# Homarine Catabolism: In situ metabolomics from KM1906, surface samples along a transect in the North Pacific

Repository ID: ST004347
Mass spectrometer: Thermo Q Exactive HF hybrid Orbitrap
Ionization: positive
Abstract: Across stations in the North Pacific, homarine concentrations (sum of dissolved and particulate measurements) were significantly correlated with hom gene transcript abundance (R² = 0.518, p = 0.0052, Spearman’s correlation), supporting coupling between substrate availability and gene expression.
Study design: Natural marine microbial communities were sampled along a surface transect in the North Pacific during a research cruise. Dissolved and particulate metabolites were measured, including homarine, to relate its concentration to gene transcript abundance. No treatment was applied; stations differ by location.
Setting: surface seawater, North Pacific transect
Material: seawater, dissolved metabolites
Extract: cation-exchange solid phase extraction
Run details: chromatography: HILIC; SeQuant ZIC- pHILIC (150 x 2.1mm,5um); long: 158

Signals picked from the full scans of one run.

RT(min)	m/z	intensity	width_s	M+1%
17.77	286.874	3.2e4	7	-
17.77	517.862	1.8e4	18	-
17.77	209.154	1.6e4	58	-
17.77	173.081	1.5e4	26	-
17.78	568.734	7.8e4	17	-
17.78	352.937	3.2e4	16	-
17.78	423.915	2.9e4	17	-
17.78	366.911	2.8e4	20	-
17.78	562.810	2.4e4	29	-
17.78	337.890	2.3e4	13	-
17.78	179.064	2.2e4	21	-
17.78	531.885	2.1e4	9	-
17.78	495.849	2.1e4	17	-
17.78	500.804	1.9e4	18	-
17.78	303.904	1.7e4	54	-
17.78	356.280	1.5e4	24	-
17.80	382.889	7.4e4	20	-
17.80	276.964	2.7e4	11	-
17.80	258.930	2.7e4	16	-
17.80	381.854	2.6e4	22	-
17.80	574.825	2.4e4	11	-
17.80	325.885	2.1e4	26	-
17.80	384.403	2.1e4	50	-
17.80	98.061	1.9e4	63	-
17.80	404.871	1.8e4	17	-
17.80	557.762	1.7e4	11	-
17.80	210.196	1.5e4	10	-
17.80	170.118	1.4e4	63	-
17.81	776.740	8.3e4	10	-
17.81	771.784	5.3e4	9	-
17.81	803.677	5.2e4	10	-
17.81	781.695	5.1e4	12	-
17.81	264.893	5.1e4	15	-
17.81	547.845	5.0e4	13	-
17.81	597.791	4.6e4	14	-
17.81	298.959	4.1e4	11	-
17.81	319.880	4.0e4	18	-
17.81	562.720	2.7e4	14	-
17.81	808.632	2.5e4	13	-
17.81	579.780	1.9e4	11	-
17.81	522.817	1.5e4	20	-
17.83	502.786	8.3e4	12	-
17.83	754.758	5.0e4	9	-
17.83	542.890	4.1e4	11	-
17.83	788.811	4.0e4	7	-
17.83	759.713	2.3e4	8	-
17.83	99.067	2.2e4	30	-
17.84	278.862	7.5e4	16	-
17.84	793.766	5.7e4	8	-
17.84	516.863	3.2e4	12	-
17.84	535.780	3.1e4	13	-
17.84	357.892	3.1e4	19	-
17.84	624.729	3.0e4	16	46
17.84	576.806	2.8e4	8	-
17.84	830.612	2.2e4	11	-
17.84	166.050	2.1e4	59	-
17.84	127.087	1.9e4	126	-
17.84	156.102	1.7e4	16	-
17.86	285.964	8.4e4	18	-
17.86	798.721	5.1e4	10	-
17.86	602.747	4.8e4	13	-
17.86	592.836	3.6e4	12	-
17.86	521.819	2.9e4	12	-
17.86	302.991	2.2e4	13	-
17.86	403.875	2.1e4	15	-
17.86	540.741	2.1e4	11	-
17.86	786.651	2.0e4	12	-
17.86	490.894	1.9e4	13	-
17.86	227.266	1.6e4	11	-
17.86	591.809	1.6e4	13	-
17.86	484.833	1.6e4	22	-
17.86	619.773	1.5e4	6	-
17.88	581.761	3.1e4	12	-
17.88	344.929	2.7e4	21	-
17.88	227.263	2.2e4	59	-
17.88	400.900	2.1e4	12	-
17.88	195.122	1.9e4	17	-
17.88	157.122	1.6e4	234	-
17.88	439.884	1.6e4	13	-
17.88	137.096	1.5e4	9	-
17.89	569.828	4.0e4	14	-
17.89	590.715	2.7e4	18	-
17.89	61.049	1.5e4	20	-
17.91	77.039	3.8e4	12	-
17.92	116.107	7.8e4	279	-
17.94	341.862	4.3e4	20	-
17.94	363.844	3.6e4	21	-
17.94	322.826	3.0e4	23	-
17.94	369.861	2.8e4	21	-
17.94	606.773	1.7e4	6	-
17.96	328.834	8.5e4	23	-
17.96	480.818	2.8e4	12	-
17.97	368.827	1.7e4	22	-
17.99	584.791	2.4e4	14	-
17.99	640.786	2.2e4	30	-
18.00	166.065	1.4e4	24	-
18.02	159.149	1.5e4	33	-
18.05	173.081	1.6e4	37	-
18.07	456.883	1.8e4	34	-
18.10	124.040	1.7e4	31	-
18.10	113.096	1.5e4	29	-
18.11	392.961	2.0e4	81	-
18.11	133.097	1.6e4	16	-
18.13	381.880	1.8e4	22	-
18.13	502.881	1.6e4	10	-
18.15	121.101	1.6e4	53	-
18.16	202.144	1.9e4	70	-
18.18	474.894	5.8e4	77	-
18.19	382.877	4.7e4	225	-
18.21	314.886	1.5e4	17	-
18.22	86.097	2.2e4	35	-
18.22	522.873	1.5e4	17	-
18.24	97.040	6.5e4	24	-
18.24	96.056	5.9e4	15	-
18.24	85.051	5.1e4	7	-
18.24	120.056	4.1e4	21	-
18.24	69.045	3.3e4	21	-
18.24	137.057	3.2e4	11	-
18.24	107.061	2.5e4	10	-
18.24	97.051	2.3e4	10	-
18.24	135.067	1.9e4	23	-
18.24	109.076	1.7e4	52	-
18.24	136.076	1.7e4	45	-
18.25	77.039	5.0e4	11	-
18.25	457.879	2.6e4	24	-
18.25	70.041	2.4e4	7	-
18.25	156.991	2.3e4	54	-
18.25	101.035	2.0e4	25	-
18.25	333.056	1.9e4	47	-
18.25	106.066	1.8e4	19	-
18.25	125.091	1.8e4	105	-
18.25	84.045	1.6e4	26	-
18.27	442.814	2.3e4	11	-
18.27	189.113	1.7e4	36	-
18.27	211.062	1.7e4	7	-
18.29	464.796	1.7e4	13	-
18.29	250.892	1.5e4	34	-
18.30	420.332	2.6e4	22	-
18.30	110.060	2.2e4	116	-
18.30	462.854	1.6e4	8	-
18.32	102.034	1.7e4	7	-
18.32	150.091	1.5e4	31	-
18.33	359.881	7.1e4	15	-
18.33	408.800	3.7e4	12	-
18.33	387.913	2.0e4	8	-
18.33	151.097	1.9e4	52	-
18.33	174.113	1.7e4	46	-
18.33	108.045	1.6e4	39	-
18.33	81.071	1.5e4	6	-
18.35	73.077	1.8e4	85	-
18.35	157.086	1.6e4	30	-
18.35	108.056	1.5e4	17	-
18.36	136.062	2.2e4	76	-
18.36	212.165	1.8e4	184	-
18.36	104.107	1.7e4	40	-
18.36	103.087	1.6e4	7	-
18.36	144.081	1.6e4	17	-
18.38	148.112	1.8e4	62	-
18.38	143.011	1.7e4	14	-
18.39	420.832	2.2e4	14	-
18.39	252.046	1.9e4	18	-
18.39	128.071	1.6e4	17	-
18.39	197.154	1.6e4	36	-
18.41	216.160	1.9e4	73	-
18.41	72.045	1.9e4	133	-
18.41	186.149	1.8e4	59	-
18.41	215.164	1.8e4	74	-
18.41	111.117	1.8e4	80	-
18.43	89.108	5.0e4	241	-
18.44	383.877	1.7e4	11	-
18.44	318.898	1.7e4	12	-
18.46	185.154	1.9e4	49	-
18.46	473.897	1.6e4	31	-
18.47	124.041	1.7e4	32	-
18.49	63.064	1.6e4	17	-
18.49	125.108	1.5e4	60	-
18.53	139.988	3.4e4	26	-
18.55	256.264	4.8e4	533	-
18.55	200.968	1.9e4	52	-
18.55	412.889	1.7e4	17	-
18.55	218.895	1.7e4	7	-
18.55	346.982	1.5e4	28	-
18.55	212.212	1.5e4	4	-
18.57	391.961	6.9e4	193	-
18.57	395.920	3.5e4	86	-
18.57	197.154	1.6e4	33	-
18.57	100.051	1.6e4	80	-
18.58	141.051	4.6e4	257	-
18.58	356.881	4.1e4	221	-
18.58	189.113	1.7e4	12	-
18.60	274.937	1.7e4	17	-
18.63	390.964	2.2e4	34	-
18.63	240.142	1.8e4	149	-
18.63	144.081	1.6e4	9	-
18.64	335.978	2.2e4	40	-
18.64	115.051	2.1e4	165	-
18.64	193.002	2.0e4	73	-
18.64	398.913	1.8e4	126	-
18.64	298.902	1.7e4	32	-
18.64	153.128	1.5e4	21	-
18.66	149.117	1.8e4	111	-
18.67	175.119	2.6e4	36	-
18.67	130.958	1.5e4	10	-
18.67	138.091	1.5e4	31	-
18.69	136.950	5.7e4	52	-
18.69	124.041	2.2e4	15	-
18.69	300.928	2.0e4	74	-
18.69	170.118	1.9e4	24	-
18.69	170.154	1.8e4	76	-
18.69	182.027	1.6e4	30	-
18.71	473.898	1.8e4	49	-
18.71	198.001	1.5e4	10	-
18.72	344.892	2.5e4	58	-
18.72	210.930	1.7e4	25	-
18.72	179.064	1.5e4	99	-
18.78	178.123	1.7e4	49	-
18.80	191.164	2.5e4	96	-
18.80	440.906	1.7e4	133	-
18.80	307.946	1.5e4	13	-
18.81	212.165	1.6e4	66	-
18.83	380.858	1.6e4	7	-
18.83	236.898	1.6e4	8	-
18.85	195.088	1.8e4	135	-
18.85	140.107	1.5e4	30	-
18.86	214.984	2.0e4	25	-
18.88	153.077	2.0e4	169	-
18.88	552.871	1.6e4	109	-
18.88	73.065	1.6e4	65	-
18.88	111.044	1.6e4	22	-
18.88	356.280	1.5e4	12	-
18.89	401.887	4.6e4	188	-
18.89	469.939	3.4e4	128	-
18.89	207.018	2.5e4	21	-
18.89	475.894	2.0e4	60	-
18.89	124.041	1.7e4	12	-
18.91	63.064	1.5e4	29	-
18.92	399.891	5.6e4	208	-
18.92	154.086	1.5e4	12	-
18.96	316.189	1.6e4	65	-
18.96	173.081	1.5e4	39	-
18.97	402.884	3.4e4	44	-
18.97	506.853	1.8e4	36	-
18.99	176.962	2.0e4	47	-
18.99	226.937	1.6e4	38	-
19.05	478.866	4.5e4	201	-
19.05	383.877	1.6e4	38	-
19.05	252.928	1.4e4	11	-
19.06	380.859	1.6e4	13	-
19.06	322.867	1.5e4	24	-
19.06	353.906	1.5e4	39	-
19.08	321.914	2.6e4	155	-
19.08	265.177	2.0e4	84	-
19.08	323.910	2.0e4	51	-
19.08	438.843	1.7e4	12	-
19.08	121.101	1.6e4	47	-
19.10	384.403	1.5e4	16	-
19.11	129.077	3.0e4	92	-
19.14	333.056	1.5e4	15	-
19.16	124.041	1.9e4	16	-
19.17	362.929	2.2e4	135	-
19.17	120.024	1.6e4	13	-
19.19	244.933	2.6e4	157	-
19.19	174.113	1.8e4	78	-
19.19	101.080	1.5e4	39	-
19.21	184.920	1.8e4	104	-
19.21	202.180	1.6e4	22	-
19.22	179.011	1.5e4	39	-
19.24	207.018	1.9e4	45	-
19.28	228.105	1.6e4	32	-
19.30	300.928	1.9e4	20	-
19.30	151.097	1.8e4	93	-
19.30	164.971	1.6e4	12	-
19.35	97.065	2.6e4	12	-
19.35	124.097	2.2e4	150	-
19.35	416.374	1.5e4	32	-
19.36	141.051	4.9e4	42	-
19.36	482.837	2.7e4	18	-
19.36	492.324	1.7e4	68	-
19.36	255.116	1.6e4	7	-
19.38	322.910	7.9e4	226	-
19.38	146.926	1.7e4	16	-
19.39	124.043	1.5e4	14	-
19.41	502.881	2.3e4	102	-
19.42	220.925	8.1e4	228	-
19.42	214.905	1.7e4	76	-
19.42	156.077	1.6e4	20	-
19.44	234.077	6.7e4	240	-
19.44	73.065	2.1e4	48	-
19.44	404.859	1.9e4	90	-
19.44	323.910	1.7e4	21	-
19.44	97.051	1.7e4	17	-
19.46	294.952	4.9e4	212	-
19.46	506.852	1.8e4	6	-
19.46	381.880	1.7e4	113	-
19.46	119.085	1.5e4	6	-
19.46	128.093	1.5e4	12	-
19.47	140.959	5.8e4	121	-
19.47	123.067	3.4e4	110	-
19.47	124.041	2.2e4	32	-
19.47	261.121	1.9e4	112	-
19.49	294.973	2.1e4	102	-
19.50	313.983	2.7e4	80	-
19.50	111.117	1.9e4	76	-
19.50	105.070	1.8e4	34	-
19.50	340.866	1.7e4	65	-
19.52	84.045	1.7e4	55	-
19.52	157.086	1.6e4	21	-
19.52	142.086	1.6e4	10	-
19.56	172.153	4.1e4	7	-
19.56	212.936	1.9e4	40	-
19.56	318.900	1.9e4	29	-
19.56	384.403	1.5e4	16	-
19.58	123.081	1.6e4	15	-
19.58	150.091	1.5e4	8	-
19.59	144.081	1.9e4	15	-
19.59	136.076	1.6e4	24	-
19.61	353.906	1.4e4	11	-
19.66	234.116	1.6e4	8	-
19.67	185.154	1.8e4	51	-
19.67	89.060	1.7e4	154	-
19.67	303.903	1.5e4	5	-
19.69	188.948	1.6e4	21	-
19.69	473.897	1.6e4	26	-
19.70	380.900	1.8e4	24	-
19.70	170.154	1.7e4	49	-
19.72	71.050	2.0e4	124	-
19.74	421.873	1.5e4	16	-
19.77	180.940	2.0e4	40	-
19.77	148.112	1.7e4	84	-
19.77	159.149	1.5e4	7	-
19.78	304.900	3.2e4	38	-
19.78	475.894	1.7e4	51	-
19.80	142.939	3.0e4	193	-
19.80	453.881	1.7e4	44	-
19.81	124.040	2.4e4	22	-
19.81	210.930	2.2e4	66	-
19.81	343.896	1.6e4	15	-
19.81	100.051	1.5e4	64	-
19.81	170.118	1.5e4	21	-
19.83	211.062	2.0e4	44	-
19.83	136.076	1.6e4	44	-
19.83	323.910	1.6e4	56	-
19.83	242.914	1.5e4	42	-
19.84	462.147	1.8e4	97	-
19.84	135.067	1.6e4	83	-
19.84	303.903	1.5e4	39	-
19.86	77.039	5.3e4	82	-
19.86	213.078	1.9e4	60	-
19.86	89.060	1.7e4	71	-
19.86	97.051	1.7e4	19	-
19.86	182.027	1.7e4	33	-
19.88	232.114	1.5e4	42	-
19.89	108.045	1.5e4	13	-
19.91	70.041	1.6e4	12	-
19.91	140.107	1.5e4	18	-
19.94	200.968	2.0e4	102	-
19.94	214.905	1.5e4	26	-
19.95	93.045	1.6e4	21	-
19.95	421.873	1.6e4	18	-
19.95	280.911	1.5e4	7	-
19.95	109.076	1.5e4	30	-
19.95	180.982	1.5e4	23	-
19.98	336.326	1.5e4	30	-
20.00	207.018	1.9e4	9	-
20.00	163.033	1.7e4	7	-
20.01	420.332	1.6e4	8	-
20.03	208.935	3.4e4	136	-
20.03	149.117	1.5e4	44	-
20.03	167.154	1.5e4	43	-
20.05	178.986	2.4e4	112	-
20.06	179.064	1.6e4	21	-
20.08	143.011	1.8e4	46	-
20.08	212.212	1.5e4	15	-
20.09	157.029	3.8e4	264	-
20.09	298.902	2.3e4	63	-
20.09	166.065	1.9e4	51	-
20.09	318.900	1.9e4	64	-
20.09	83.086	1.4e4	7	-
20.11	380.900	2.0e4	11	-
20.11	300.928	1.9e4	26	-
20.11	226.904	1.4e4	39	-
20.12	124.041	2.3e4	50	-
20.12	164.971	1.8e4	93	-
20.12	353.906	1.5e4	40	-
20.14	103.087	2.5e4	64	-
20.14	117.066	1.5e4	47	-
20.15	275.928	3.3e4	209	-
20.15	169.086	2.0e4	109	-
20.15	128.082	1.7e4	10	-
20.15	496.871	1.5e4	18	-
20.17	117.103	2.0e4	22	-
20.17	380.859	1.8e4	54	-
20.17	302.882	1.7e4	29	-
20.17	120.024	1.7e4	94	-
20.19	77.039	4.0e4	7	-
20.20	121.101	1.8e4	15	-
20.20	73.077	1.8e4	52	-
20.20	412.889	1.5e4	36	-
20.22	171.960	1.9e4	131	-
20.22	123.081	1.6e4	68	-
